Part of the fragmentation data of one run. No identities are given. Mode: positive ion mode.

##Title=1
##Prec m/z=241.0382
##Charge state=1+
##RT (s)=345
mass/charge intensity
72.9408 0.14
83.9651 0.16
84.9595 1.00
108.9981 0.24
150.9299 0.22
151.0050 0.23
153.9111 0.10
154.0040 0.18
167.9276 0.04
172.8606 0.24
175.0345 0.27
181.0447 0.23
185.0357 0.10
206.0003 0.08
223.0288 0.34
226.1472 0.04
END

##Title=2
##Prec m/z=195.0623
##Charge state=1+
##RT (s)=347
mass/charge intensity
69.9504 0.17
92.9653 0.31
93.9681 0.76
94.0044 0.06
96.9969 0.52
117.9249 0.08
132.9935 0.44
138.9655 0.55
152.0721 1.00
152.1105 0.08
152.1272 0.04
153.0220 0.83
153.0795 0.04
155.8576 0.50
179.0640 0.67
180.0258 0.09
186.1280 0.55
END

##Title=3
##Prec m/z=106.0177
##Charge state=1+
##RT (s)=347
mass/charge intensity
60.9850 1.00
65.0390 0.42
67.9323 0.47
68.0087 0.07
68.0374 0.04
77.0438 0.09
81.0557 0.16
92.0479 0.32
END

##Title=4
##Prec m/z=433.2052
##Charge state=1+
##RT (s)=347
mass/charge intensity
82.9453 0.51
85.0996 1.00
155.0683 0.40
155.0883 0.12
171.0993 0.06
218.0950 0.20
218.1157 0.09
245.8780 0.81
263.8559 0.43
268.0648 0.45
274.9566 0.31
280.9026 0.14
280.9956 0.09
300.7768 0.48
306.9351 0.19
354.7208 0.05
355.2379 0.08
358.7481 0.15
369.9910 0.04
373.8121 0.54
377.9023 0.33
382.2924 0.45
392.6961 0.40
416.7720 0.73
END

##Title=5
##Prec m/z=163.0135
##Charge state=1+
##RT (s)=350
mass/charge intensity
95.0158 0.36
116.0004 0.53
121.8772 0.20
130.9017 0.39
144.9363 1.00
145.0043 0.04
END

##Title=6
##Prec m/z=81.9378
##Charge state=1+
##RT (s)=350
mass/charge intensity
63.4826 1.00
63.5150 0.07
65.0380 0.48
81.9362 0.66
END

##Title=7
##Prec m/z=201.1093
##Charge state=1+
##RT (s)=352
mass/charge intensity
62.0646 0.14
81.0666 0.29
84.9581 0.62
84.9995 0.04
96.9619 0.46
97.0003 0.03
98.0151 0.12
102.0919 1.00
102.1336 0.04
103.9116 0.30
121.8761 0.05
127.9371 0.26
127.9587 0.04
134.8841 0.42
136.0734 0.66
136.1146 0.05
146.1148 0.15
156.9493 0.06
162.9008 0.13
171.0056 0.17
186.0824 0.23
201.1093 0.61
END

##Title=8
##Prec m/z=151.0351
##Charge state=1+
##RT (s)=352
mass/charge intensity
66.0182 0.63
66.0409 0.06
68.9423 0.18
68.9811 1.00
70.9798 0.52
71.0047 0.04
104.9562 0.39
104.9992 0.15
106.9082 0.25
119.0253 0.29
END

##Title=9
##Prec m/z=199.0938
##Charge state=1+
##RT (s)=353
mass/charge intensity
62.0587 1.00
62.0924 0.06
74.9313 0.47
84.9585 0.37
108.0433 0.09
108.1188 0.11
113.0390 0.07
113.9654 0.86
114.9467 0.86
116.9749 0.21
123.1178 0.62
145.0238 0.65
145.0443 0.10
190.8706 0.56
END

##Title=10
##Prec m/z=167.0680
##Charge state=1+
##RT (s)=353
mass/charge intensity
68.0612 0.24
70.9587 0.09
84.9594 1.00
85.0941 0.03
86.9633 0.19
96.9370 0.03
97.0057 0.05
100.9901 0.26
125.0958 0.05
146.8863 0.10
END

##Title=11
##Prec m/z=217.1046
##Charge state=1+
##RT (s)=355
mass/charge intensity
70.9576 0.60
76.9621 0.58
76.9921 0.04
81.0351 0.42
82.9802 1.00
83.0218 0.08
86.0947 0.47
96.9362 0.21
96.9551 0.06
96.9977 0.99
111.1214 0.07
113.0348 0.08
113.9943 0.43
114.9668 0.04
115.0045 0.72
115.9885 0.64
116.8734 0.13
118.9710 0.66
119.0004 0.07
123.0427 0.47
127.8617 0.30
127.8857 0.04
128.8695 0.20
129.0002 0.47
129.0210 0.40
134.9489 0.50
143.8397 0.13
152.9017 0.12
171.0297 0.75
171.0660 0.07
179.2032 0.07
206.8262 0.32
END

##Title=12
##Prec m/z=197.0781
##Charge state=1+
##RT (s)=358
mass/charge intensity
60.9849 0.32
72.9348 0.45
100.9324 1.00
100.9697 0.06
104.9413 0.13
114.9500 0.73
114.9780 0.08
118.9705 0.53
121.0648 0.38
121.0942 0.04
123.1455 0.17
126.9232 1.00
126.9710 0.05
135.9956 0.15
136.9404 0.27
138.9607 0.70
140.9389 0.37
140.9917 0.04
150.9053 0.30
155.0402 0.42
155.0653 0.10
183.0615 0.19
END

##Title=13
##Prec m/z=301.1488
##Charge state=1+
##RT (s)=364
mass/charge intensity
84.9581 0.06
116.9958 0.14
127.0236 1.00
128.0280 0.06
129.0225 0.10
139.0583 0.27
147.8926 0.07
185.0656 0.22
187.0621 0.11
198.9880 0.07
203.9348 0.08
227.8850 0.09
231.9138 0.03
243.1626 0.05
END

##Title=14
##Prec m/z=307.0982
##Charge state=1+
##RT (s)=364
mass/charge intensity
74.9297 0.08
96.9960 0.56
97.0644 0.04
115.0076 0.04
118.0515 0.10
150.8976 0.07
155.0377 1.00
156.0394 0.12
167.9172 0.10
173.0365 0.13
191.0125 0.26
191.1146 0.03
192.8661 0.09
192.9359 0.03
193.0345 0.06
194.0146 0.04
203.0008 0.04
206.8287 0.06
249.8638 0.04
291.1140 0.05
END

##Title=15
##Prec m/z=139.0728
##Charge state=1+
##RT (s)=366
mass/charge intensity
60.9924 0.39
70.9567 0.12
84.0187 0.12
93.0434 0.11
97.9693 1.00
98.0089 0.05
98.0430 0.06
100.9311 0.35
101.1235 0.04
110.9829 0.08
END

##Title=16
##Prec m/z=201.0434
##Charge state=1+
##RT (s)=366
mass/charge intensity
70.9582 0.04
84.9596 1.00
84.9969 0.03
86.9548 0.07
96.9955 0.10
102.0919 0.05
111.0416 0.03
112.9682 0.06
114.9689 0.09
124.9862 0.04
130.9777 0.03
134.8846 0.04
142.9994 0.06
145.0079 0.04
151.0030 0.05
152.9995 0.11
161.0514 0.05
168.0727 0.05
171.0112 0.04
END

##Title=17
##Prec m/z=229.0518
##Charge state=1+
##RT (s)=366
mass/charge intensity
69.0324 0.10
70.9574 0.49
71.9580 0.03
72.9360 0.05
96.9591 0.03
112.9685 1.00
113.9673 0.04
114.9648 0.17
116.9446 0.07
128.9990 0.09
134.9398 0.07
154.9994 0.08
164.9121 0.06
171.0076 0.03
171.0625 0.12
END

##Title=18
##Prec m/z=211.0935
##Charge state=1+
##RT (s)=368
mass/charge intensity
69.0436 0.41
69.0599 0.06
70.9419 0.24
70.9566 0.48
74.9296 0.71
80.0509 0.34
87.9365 0.23
92.9664 0.25
96.9598 0.20
96.9962 1.00
98.0375 0.51
100.9309 0.40
102.9142 0.55
102.9513 0.05
104.9088 0.36
106.9607 0.34
111.9845 0.43
112.0357 0.23
112.9667 0.61
118.0546 0.29
122.9677 0.37
131.9505 0.30
132.9257 0.36
132.9621 0.35
134.8810 0.13
136.9368 0.24
139.9899 0.45
140.0211 0.07
142.0061 0.17
148.9389 0.19
152.8999 0.32
153.9679 0.13
154.9775 0.76
156.9950 0.26
191.0319 0.10
211.0959 0.20
END

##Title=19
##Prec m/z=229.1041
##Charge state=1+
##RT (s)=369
mass/charge intensity
68.9814 0.05
70.9580 0.30
72.9361 0.09
99.0264 0.04
112.9678 1.00
113.0144 0.03
113.9617 0.05
114.9680 0.10
118.0535 0.04
128.9988 0.09
140.9946 0.04
142.0076 0.04
142.9622 0.04
143.9990 0.03
149.0025 0.03
151.0239 0.05
155.0283 0.05
171.0102 0.14
171.0624 0.26
END

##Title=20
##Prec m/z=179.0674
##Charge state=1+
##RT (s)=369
mass/charge intensity
60.9867 0.21
72.9360 0.29
72.9587 0.03
82.9570 0.25
88.9111 0.05
95.0384 0.05
95.9743 0.09
98.9333 0.11
114.9276 0.34
114.9593 0.03
116.9239 0.17
118.9754 0.25
119.0496 0.18
120.9551 1.00
121.0012 0.05
121.0472 0.03
122.9419 0.27
123.9706 0.14
136.0756 0.33
138.9640 0.56
155.1009 0.03
END

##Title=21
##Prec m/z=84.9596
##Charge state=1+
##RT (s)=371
mass/charge intensity
69.9365 1.00
84.9612 0.07
END

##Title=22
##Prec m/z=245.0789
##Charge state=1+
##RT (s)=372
mass/charge intensity
72.0455 1.00
72.0925 0.04
74.0587 0.46
80.0233 0.52
84.9589 0.39
92.0819 0.08
92.9658 0.51
115.0054 0.31
128.9629 0.35
129.0105 0.61
132.9236 0.33
132.9392 0.26
141.9363 0.23
148.9451 0.73
151.0249 0.04
153.9697 0.44
157.0437 0.04
166.1938 0.06
169.9060 0.53
188.9762 0.44
240.8040 0.41
END

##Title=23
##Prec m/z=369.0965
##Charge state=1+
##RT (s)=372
mass/charge intensity
96.9937 0.42
115.0063 0.63
115.0287 0.09
116.0087 0.72
120.0015 0.47
120.0312 0.05
128.9778 0.14
132.8871 0.88
137.9650 0.32
165.9139 0.15
193.0105 0.17
193.0293 0.06
194.9693 0.33
213.8629 0.90
213.9212 0.05
214.8909 0.27
216.9611 0.05
245.7896 1.00
245.8621 0.04
253.0058 0.50
272.0832 0.03
284.1192 0.28
284.1672 0.04
294.0323 0.11
310.1414 0.84
310.2069 0.04
323.3016 0.11
353.8813 0.26
356.8925 0.07
END

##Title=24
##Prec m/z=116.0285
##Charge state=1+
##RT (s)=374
mass/charge intensity
60.9860 1.00
61.0170 0.06
64.0086 0.67
67.0546 0.45
69.0041 0.47
71.9286 0.17
72.0792 0.35
72.9359 0.45
74.9355 0.06
75.0013 0.61
75.0290 0.04
82.9816 0.21
88.9132 0.32
88.9373 0.04
108.9748 0.25
END

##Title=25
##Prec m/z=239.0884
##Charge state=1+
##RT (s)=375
mass/charge intensity
84.9599 1.00
84.9956 0.05
85.0204 0.06
93.9745 0.38
104.9135 0.53
114.9516 0.33
116.9658 0.34
116.9899 0.07
123.1001 0.16
142.9995 0.35
145.9106 0.45
153.9929 0.33
154.0407 0.09
176.1981 0.04
223.0883 0.33
225.1364 0.63
225.1969 0.06
END

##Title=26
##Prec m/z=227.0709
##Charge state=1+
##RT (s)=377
mass/charge intensity
82.9782 0.49
83.0250 0.03
112.0758 0.24
112.9661 0.61
123.9009 0.14
128.0246 0.36
129.9676 0.21
129.9783 0.13
151.0046 0.15
163.0399 0.57
171.0607 1.00
171.1003 0.09
178.0494 0.57
178.1199 0.03
END

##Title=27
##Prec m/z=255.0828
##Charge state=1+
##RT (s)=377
mass/charge intensity
73.9438 0.33
95.9582 0.33
100.9312 0.40
100.9521 0.03
112.9655 1.00
120.8828 0.03
121.1353 0.06
123.0793 0.38
138.8752 0.47
138.8972 0.12
152.8924 0.86
152.9276 0.06
152.9507 0.04
152.9636 0.04
153.9696 0.62
154.0153 0.07
154.0282 0.03
170.9242 0.27
171.8704 0.63
191.8844 0.13
199.0875 0.17
216.9426 0.25
217.1405 0.12
221.2363 0.07
END

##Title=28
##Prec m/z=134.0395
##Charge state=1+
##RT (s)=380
mass/charge intensity
60.9884 0.37
71.9400 0.17
78.9662 0.20
92.8990 1.00
93.0886 0.03
107.0037 0.13
116.9299 0.08
116.9474 0.03
119.0195 0.10
END

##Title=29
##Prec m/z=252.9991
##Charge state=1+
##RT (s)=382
mass/charge intensity
72.9379 0.12
84.9609 0.69
92.9673 0.18
92.9986 0.04
100.9693 0.13
115.9927 0.55
116.0215 0.04
124.0177 0.67
129.8762 0.19
140.9632 1.00
141.0002 0.10
141.0279 0.05
143.0169 0.28
150.8977 0.46
150.9320 0.03
200.1845 0.10
224.9765 0.34
END

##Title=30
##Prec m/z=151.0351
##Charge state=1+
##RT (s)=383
mass/charge intensity
66.0187 1.00
66.9332 0.11
67.0196 0.20
68.9799 0.13
69.9835 0.13
88.0405 0.04
91.0513 0.24
110.9876 0.14
133.9904 0.14
END

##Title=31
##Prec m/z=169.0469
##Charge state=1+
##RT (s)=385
mass/charge intensity
69.9342 0.66
69.9707 0.04
71.9290 0.50
71.9567 0.03
82.0735 0.17
88.9514 0.51
88.9807 0.30
89.9383 0.83
92.9668 1.00
93.0081 0.06
93.0663 0.16
94.9649 0.11
96.9958 0.97
97.0394 0.04
97.0636 0.31
100.8752 0.06
112.9551 0.43
122.9417 0.60
122.9839 0.05
152.9774 0.18
END

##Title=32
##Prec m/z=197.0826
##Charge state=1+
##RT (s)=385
mass/charge intensity
69.0317 0.64
72.9363 0.74
88.0832 0.18
89.9390 0.38
95.0609 0.52
139.0268 0.18
150.9652 0.46
155.9005 1.00
155.9687 0.05
156.1427 0.07
END

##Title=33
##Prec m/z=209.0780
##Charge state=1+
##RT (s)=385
mass/charge intensity
81.9498 0.65
81.9877 0.04
92.9676 0.40
93.0082 0.04
95.0093 0.16
98.9769 0.24
109.0300 0.91
116.9283 0.41
122.0588 0.30
122.8833 0.04
122.9673 0.57
127.9553 0.95
127.9848 0.15
128.0162 0.03
132.9426 0.27
138.8846 0.10
140.9559 0.55
149.0646 0.08
149.9056 1.00
149.9665 0.04
172.9351 0.39
181.9106 0.55
END

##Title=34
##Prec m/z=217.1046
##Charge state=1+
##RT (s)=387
mass/charge intensity
105.0228 0.07
106.9142 0.45
106.9748 0.03
113.9733 0.42
114.9850 1.00
115.0275 0.04
122.9741 0.16
129.8805 0.66
129.9475 0.03
136.9289 0.68
136.9805 0.03
147.9200 0.14
153.0004 0.11
154.9789 0.20
155.0289 0.28
155.1783 0.12
174.2115 0.08
178.9067 0.30
178.9333 0.05
198.9306 0.68
200.9170 0.13
END

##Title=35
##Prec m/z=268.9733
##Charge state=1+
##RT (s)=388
mass/charge intensity
81.0465 0.25
88.9767 0.31
88.9996 0.03
97.9649 0.28
97.9781 0.08
105.8736 0.09
112.8981 0.54
112.9199 0.06
115.0456 0.90
178.9076 0.69
181.8669 0.24
193.0222 0.44
193.0456 0.39
210.1940 0.22
210.2092 0.06
210.8779 0.58
210.9063 0.08
211.1484 0.12
222.9154 0.23
224.0198 0.52
258.9338 1.00
258.9639 0.23
258.9916 0.07
END

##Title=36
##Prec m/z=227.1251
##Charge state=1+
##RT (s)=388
mass/charge intensity
108.9952 0.59
110.9737 0.76
111.0107 0.06
111.9578 0.20
113.9384 0.83
113.9805 0.05
119.9244 0.34
140.0419 0.11
150.0356 0.44
150.9043 0.14
160.1149 0.16
168.0038 0.34
168.0468 0.04
174.8734 0.23
210.8777 0.50
227.1243 1.00
END

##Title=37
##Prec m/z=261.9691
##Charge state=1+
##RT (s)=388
mass/charge intensity
74.0225 0.30
78.9649 0.14
84.9609 0.19
88.0396 1.00
88.0791 0.05
89.0464 0.16
90.9672 0.14
120.0092 0.08
127.9687 0.03
136.9991 0.16
148.8590 0.09
152.1061 0.10
152.9897 0.11
154.9098 0.04
188.9062 0.10
198.9021 0.07
204.1382 0.08
205.1026 0.05
218.8467 0.12
226.9277 0.14
END

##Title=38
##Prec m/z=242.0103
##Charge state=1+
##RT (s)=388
mass/charge intensity
72.9377 0.28
82.9556 0.07
112.9892 0.06
124.0645 0.07
126.0532 0.28
128.9605 0.35
131.0035 0.04
136.9683 0.09
138.9838 0.42
139.1763 0.06
139.9857 0.16
140.9823 0.32
145.0464 0.13
154.9793 0.12
156.9940 1.00
157.0481 0.04
157.9981 0.13
169.0940 0.41
169.1288 0.03
172.9887 0.48
173.0340 0.04
174.9173 0.22
179.8839 0.39
182.9671 0.19
198.9304 0.20
200.8543 0.09
200.9876 0.24
201.0284 0.03
227.1365 0.28
229.2656 0.04
231.9067 0.11
END

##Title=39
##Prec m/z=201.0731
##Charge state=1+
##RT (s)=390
mass/charge intensity
61.9500 0.13
72.9342 0.32
72.9503 0.06
84.9587 0.79
85.0038 0.03
86.9545 0.40
93.9712 0.24
96.9934 0.11
102.0912 1.00
102.1233 0.08
115.9775 0.22
143.0497 0.07
182.9124 0.15
END

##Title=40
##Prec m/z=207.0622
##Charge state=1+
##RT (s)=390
mass/charge intensity
65.9651 0.46
79.9458 0.17
84.0867 0.07
106.9719 0.10
114.9301 0.27
115.8635 0.07
120.0805 0.62
126.9509 0.09
127.0328 1.00
127.0635 0.12
127.0959 0.04
132.8267 0.13
132.9057 0.44
132.9343 0.06
134.9877 0.43
135.0451 0.03
136.0618 0.45
149.9041 0.83
151.0210 0.22
167.9178 0.12
168.9666 0.14
END

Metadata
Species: Homo sapiens
Instrument: 6540 Q-TOF LC/MS
This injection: treatment: IL-12/IL-18 cytokines; material: MAIT cells (CD161+ TCR Va7.2+), intracellular extract; time: 16 h
Project: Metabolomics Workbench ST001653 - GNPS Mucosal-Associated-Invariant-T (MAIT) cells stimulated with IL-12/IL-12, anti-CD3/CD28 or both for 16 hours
